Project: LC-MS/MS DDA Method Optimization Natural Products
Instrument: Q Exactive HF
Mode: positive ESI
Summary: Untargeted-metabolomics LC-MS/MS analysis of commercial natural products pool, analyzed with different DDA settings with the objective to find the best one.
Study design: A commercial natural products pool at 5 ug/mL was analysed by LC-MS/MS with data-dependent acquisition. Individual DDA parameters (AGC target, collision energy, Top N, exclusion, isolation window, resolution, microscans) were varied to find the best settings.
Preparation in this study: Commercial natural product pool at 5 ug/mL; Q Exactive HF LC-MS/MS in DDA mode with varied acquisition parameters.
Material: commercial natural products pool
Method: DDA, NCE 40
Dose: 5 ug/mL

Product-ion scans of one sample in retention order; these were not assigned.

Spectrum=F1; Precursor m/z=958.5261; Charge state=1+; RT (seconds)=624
No.|Mass|rel. int.
1|74.0961|46
2|131.0081|84
3|158.0550|64
4|172.0347|95
5|174.0501|1000
6|185.0546|71
7|186.0497|57
8|202.0449|248
9|213.0156|79
10|213.0371|854
11|213.0862|94
12|214.0450|640
13|242.0749|57
14|245.1122|92
15|311.1604|46
16|342.0913|69
17|397.2358|915
18|399.2510|84
19|399.8149|45
20|427.2438|100
21|429.2019|74
22|429.2614|791
23|509.5457|49
24|581.5219|49
25|596.3126|61

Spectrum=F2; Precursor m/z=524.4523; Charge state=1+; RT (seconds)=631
No.|Mass|rel. int.
1|57.0705|123
2|74.0970|1000
3|184.8890|150
4|252.8767|43
5|303.3157|51

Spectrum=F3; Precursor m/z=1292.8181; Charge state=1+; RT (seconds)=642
No.|Mass|rel. int.
1|216.7648|91
2|216.7914|96
3|303.3376|52
4|377.2505|104
5|472.2868|50
6|490.3362|90
7|549.3716|43
8|561.3728|87
9|575.3896|113
10|589.4036|44
11|599.3891|59
12|603.3834|40
13|620.4066|52
14|646.4238|173
15|660.4352|41
16|705.4645|124
17|731.4702|67
18|773.5213|93
19|787.5496|120
20|815.5598|87
21|832.5638|232
22|858.5624|139
23|886.6014|125
24|896.5865|41
25|928.6452|42
26|985.6423|84
27|1013.6918|95
28|1084.7454|910
29|1112.7406|1000
30|1178.8259|138
31|1196.8290|193
32|1206.8177|195
33|1224.8287|244

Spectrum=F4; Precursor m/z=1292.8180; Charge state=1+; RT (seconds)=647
No.|Mass|rel. int.
1|303.3324|128
2|377.2508|100
3|448.2859|48
4|450.3035|47
5|472.2859|59
6|490.3373|77
7|518.3599|53
8|561.3710|78
9|575.3878|131
10|585.3687|42
11|599.3840|100
12|603.3771|45
13|646.4247|184
14|660.4409|66
15|676.4669|51
16|698.4530|53
17|705.4593|135
18|731.4769|42
19|747.5042|42
20|773.5137|52
21|787.5361|114
22|815.5646|90
23|825.5454|46
24|832.5660|191
25|858.5744|157
26|886.6018|107
27|928.6398|62
28|959.6532|43
29|985.6497|58
30|1013.6992|111
31|1084.7457|947
32|1112.7422|1000
33|1178.8252|168
34|1196.8362|206
35|1206.8201|207
36|1224.8386|249

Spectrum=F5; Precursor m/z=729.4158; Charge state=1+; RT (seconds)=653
No.|Mass|rel. int.
1|74.0972|78
2|187.0346|69
3|303.3270|43
4|389.2314|67
5|445.2568|64
6|461.2873|338
7|465.2567|76
8|483.3171|140
9|489.2832|45
10|493.3113|134
11|501.3182|66
12|679.3798|773
13|697.2551|44
14|697.3903|1000
15|711.4018|158
16|729.4151|448

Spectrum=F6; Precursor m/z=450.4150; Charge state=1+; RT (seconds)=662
No.|Mass|rel. int.
1|57.0705|135
2|74.0970|1000
3|217.1124|192
4|303.3324|66

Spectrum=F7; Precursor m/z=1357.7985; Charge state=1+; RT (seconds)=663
No.|Mass|rel. int.
1|447.2716|170
2|465.2824|128
3|487.3033|68
4|567.3660|68
5|585.3759|50
6|643.3805|79
7|661.3918|932
8|679.4024|1000

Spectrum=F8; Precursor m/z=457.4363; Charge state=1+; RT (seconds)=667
No.|Mass|rel. int.
1|57.0705|155
2|74.0970|1000
3|217.2505|222
4|345.1597|77

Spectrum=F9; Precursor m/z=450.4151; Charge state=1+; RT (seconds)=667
No.|Mass|rel. int.
1|57.0706|134
2|74.0971|1000
3|303.3329|51

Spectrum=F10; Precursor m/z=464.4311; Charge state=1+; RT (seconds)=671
No.|Mass|rel. int.
1|57.0706|149
2|74.0970|1000
3|216.9570|221
4|303.3115|41

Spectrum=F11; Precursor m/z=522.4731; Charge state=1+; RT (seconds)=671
No.|Mass|rel. int.
1|57.0706|134
2|74.0970|1000
3|287.0648|59
4|345.0034|67

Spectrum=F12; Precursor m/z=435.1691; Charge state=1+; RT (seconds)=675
No.|Mass|rel. int.
1|57.0707|121
2|74.0970|1000
3|162.1904|59
4|219.7746|172
5|283.8756|54
6|413.8969|67
7|421.3382|57

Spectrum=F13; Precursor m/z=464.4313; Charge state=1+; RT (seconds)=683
No.|Mass|rel. int.
1|57.0705|245
2|71.0863|70
3|74.0971|1000
4|85.1014|72
5|89.0604|263
6|175.1496|47
7|239.8604|44
8|303.3348|83
9|457.7777|62

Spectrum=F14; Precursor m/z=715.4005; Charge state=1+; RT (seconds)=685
No.|Mass|rel. int.
1|143.0444|20
2|187.0343|43
3|216.8559|21
4|219.0606|24
5|259.0917|26
6|461.2877|43
7|479.2979|190
8|501.3286|98
9|507.2933|20
10|519.3288|25
11|665.3644|20
12|679.3784|55
13|697.3898|467
14|715.4001|1000

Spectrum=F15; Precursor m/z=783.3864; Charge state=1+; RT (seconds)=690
No.|Mass|rel. int.
1|259.0918|45
2|299.1584|150
3|479.2963|110
4|495.2703|470
5|513.2793|558
6|517.2510|99
7|535.2617|324
8|697.3865|234
9|715.4002|1000
10|715.5417|43
11|737.3819|63

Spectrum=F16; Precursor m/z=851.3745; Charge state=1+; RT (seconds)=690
No.|Mass|rel. int.
1|87.9942|51
2|142.1199|52
3|303.3064|73
4|303.3412|110
5|421.9714|58
6|478.5278|54
7|535.2585|76
8|560.7187|59
9|562.8035|65
10|697.3836|235
11|715.3993|1000

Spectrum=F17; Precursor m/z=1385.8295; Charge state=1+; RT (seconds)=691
No.|Mass|rel. int.
1|461.2868|229
2|479.2973|156
3|501.3181|87
4|581.3804|80
5|599.3914|59
6|657.3965|99
7|675.4069|974
8|693.4171|1000

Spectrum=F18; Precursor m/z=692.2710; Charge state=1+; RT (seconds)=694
No.|Mass|rel. int.
1|197.0783|45
2|443.2762|43
3|444.2798|89
4|461.2871|283
5|462.2904|611
6|479.2976|222
7|480.3011|510
8|484.3114|66
9|501.3185|79
10|502.3216|260
11|542.3535|62
12|582.3847|234
13|600.3948|190
14|618.4050|78
15|658.4003|189
16|676.4109|1000

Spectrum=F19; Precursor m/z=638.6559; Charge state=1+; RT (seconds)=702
No.|Mass|rel. int.
1|74.0971|260
2|115.8815|52
3|220.9469|50
4|281.2948|159
5|282.2795|1000
6|309.3255|169
7|310.3097|985
8|311.2948|62

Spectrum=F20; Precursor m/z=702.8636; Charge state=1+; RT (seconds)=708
No.|Mass|rel. int.
1|90.9771|1000
2|158.9641|973
3|218.1763|56
4|226.9514|335

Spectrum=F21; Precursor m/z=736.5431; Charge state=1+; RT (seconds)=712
No.|Mass|rel. int.
1|57.0706|201
2|64.9778|74
3|74.0970|1000
4|90.9770|117
5|223.7656|46
6|370.0843|44
7|383.1395|47
8|439.2033|187
9|495.2639|157

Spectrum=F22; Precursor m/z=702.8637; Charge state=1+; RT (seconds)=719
No.|Mass|rel. int.
1|90.9771|1000
2|158.9641|983
3|217.7760|43
4|226.9514|324

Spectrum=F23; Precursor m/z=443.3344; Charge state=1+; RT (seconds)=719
No.|Mass|rel. int.
1|62.9819|42
2|74.8916|38
3|79.9577|33
4|171.0134|50
5|185.0291|105
6|217.0235|82
7|217.0496|163
8|281.1444|35
9|303.3404|71
10|443.3349|1000

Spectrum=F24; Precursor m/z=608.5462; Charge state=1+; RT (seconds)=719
No.|Mass|rel. int.
1|57.0706|230
2|64.9781|113
3|74.0970|1000
4|90.9773|52
5|132.9877|44
6|199.2025|43
7|213.0690|41
8|303.3394|140
9|327.0786|146
10|328.0821|107
11|383.1402|87
12|384.1453|120
13|440.2032|85

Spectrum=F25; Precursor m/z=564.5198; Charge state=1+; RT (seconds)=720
No.|Mass|rel. int.
1|57.0706|144
2|74.0971|1000
3|217.1979|67
4|217.2231|157
5|303.3254|62

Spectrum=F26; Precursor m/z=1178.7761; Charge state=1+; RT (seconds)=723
No.|Mass|rel. int.
1|90.9771|214
2|158.9641|383
3|226.9515|1000

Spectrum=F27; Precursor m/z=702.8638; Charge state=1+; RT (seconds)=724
No.|Mass|rel. int.
1|90.9771|993
2|158.9641|1000
3|226.9515|339

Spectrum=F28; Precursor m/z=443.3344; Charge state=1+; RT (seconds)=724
No.|Mass|rel. int.
1|85.9627|37
2|185.0294|115
3|207.8546|42
4|218.2205|189
5|303.3314|59
6|443.3354|1000

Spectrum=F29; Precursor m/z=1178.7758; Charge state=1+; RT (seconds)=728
No.|Mass|rel. int.
1|90.9771|202
2|158.9641|346
3|226.9515|1000
4|362.9251|43

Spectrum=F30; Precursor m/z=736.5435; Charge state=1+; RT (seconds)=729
No.|Mass|rel. int.
1|57.0706|156
2|74.0970|1000
3|90.9772|114
4|158.9648|50
5|226.9523|48
6|303.3050|44
7|303.3389|78
8|383.1408|85
9|439.2014|159
10|495.2652|156
11|596.7810|42
